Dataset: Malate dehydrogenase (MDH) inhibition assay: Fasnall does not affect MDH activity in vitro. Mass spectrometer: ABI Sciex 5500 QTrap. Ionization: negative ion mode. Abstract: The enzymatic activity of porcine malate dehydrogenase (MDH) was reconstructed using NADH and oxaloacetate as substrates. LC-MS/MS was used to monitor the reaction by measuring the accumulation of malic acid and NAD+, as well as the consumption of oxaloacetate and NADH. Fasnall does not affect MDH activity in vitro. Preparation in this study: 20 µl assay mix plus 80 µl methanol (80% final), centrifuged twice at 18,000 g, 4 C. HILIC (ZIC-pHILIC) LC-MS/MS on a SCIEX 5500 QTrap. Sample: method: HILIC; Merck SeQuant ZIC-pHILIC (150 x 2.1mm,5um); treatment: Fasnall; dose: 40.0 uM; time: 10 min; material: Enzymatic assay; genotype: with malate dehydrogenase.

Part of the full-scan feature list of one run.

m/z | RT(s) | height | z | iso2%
93.035 | 57 | 2.1e2 | - | -
93.035 | 79 | 2.1e2 | - | -
93.035 | 104 | 1.7e2 | - | -
93.035 | 111 | 1.4e2 | - | -
78.960 | 139 | 8.7e1 | - | -
93.035 | 140 | 2.1e2 | - | -
93.035 | 158 | 4.5e2 | - | -
87.009 | 158 | 4.3e2 | - | -
88.052 | 159 | 6.6e4 | - | -
73.030 | 161 | 2.2e5 | - | -
78.960 | 164 | 8.7e1 | - | -
87.009 | 171 | 3.4e2 | - | -
78.960 | 173 | 8.7e1 | - | -
87.009 | 187 | 3.4e2 | - | -
87.009 | 197 | 4.3e2 | - | -
59.014 | 203 | 4.8e5 | - | -
78.960 | 210 | 8.7e1 | - | -
78.960 | 215 | 8.7e1 | - | -
44.998 | 226 | 7.4e5 | - | -
147.045 | 229 | 1.0e3 | - | -
78.960 | 243 | 8.7e1 | - | -
78.960 | 248 | 8.7e1 | - | -
78.960 | 249 | 1.3e2 | - | -
78.960 | 260 | 2.4e2 | - | -
408.011 | 263 | 1.3e2 | - | -
147.045 | 266 | 3.1e2 | - | -
78.960 | 298 | 1.5e2 | - | -
88.040 | 310 | 9.0e3 | - | -
78.960 | 315 | 3.8e2 | - | -
120.012 | 315 | 3.4e4 | - | -
78.960 | 319 | 3.0e2 | - | -
272.900 | 323 | 4.4e2 | - | -
78.960 | 328 | 1.8e2 | - | -
408.011 | 328 | 7.7e1 | - | -
78.960 | 357 | 1.1e3 | - | -
408.011 | 357 | 1.9e2 | - | -
78.960 | 358 | 1.7e3 | - | -
78.960 | 358 | 9.9e2 | - | -
78.960 | 360 | 1.4e3 | - | -
78.960 | 365 | 2.1e3 | - | -
272.900 | 366 | 2.4e5 | - | -
128.035 | 377 | 8.2e2 | - | -
79.957 | 379 | 2.0e3 | - | -
88.040 | 384 | 5.8e3 | - | -
79.957 | 387 | 4.0e3 | - | -
99.009 | 394 | 4.5e3 | - | -
88.040 | 395 | 4.3e3 | - | -
78.960 | 396 | 2.7e2 | - | -
78.960 | 398 | 4.6e2 | - | -
120.012 | 402 | 1.4e6 | - | -
88.040 | 405 | 6.0e3 | - | -
120.012 | 407 | 1.5e6 | - | -
128.035 | 407 | 2.0e3 | - | -
78.960 | 408 | 9.4e1 | - | -
88.040 | 413 | 8.3e3 | - | -
102.056 | 413 | 5.4e3 | - | -
73.033 | 415 | 1.5e4 | - | -
79.957 | 415 | 8.0e2 | - | -
120.012 | 420 | 1.0e3 | - | -
99.009 | 421 | 4.7e3 | - | -
78.960 | 429 | 9.0e1 | - | -
88.040 | 436 | 5.8e3 | - | -
115.004 | 452 | 2.0e6 | - | -
71.014 | 452 | 7.6e5 | - | -
71.014 | 452 | 1.4e5 | - | -
408.011 | 454 | 1.3e2 | - | -
88.040 | 479 | 1.4e4 | - | -
87.009 | 480 | 1.0e5 | - | -
408.011 | 481 | 1.7e2 | - | -
408.011 | 507 | 1.3e2 | - | -
78.960 | 510 | 2.7e2 | - | -
111.009 | 677 | 1.0e4 | - | -
173.009 | 679 | 1.7e3 | - | -
156.078 | 716 | 7.1e1 | - | -
131.083 | 775 | 1.8e3 | - | -
156.078 | 781 | 2.0e2 | - | -
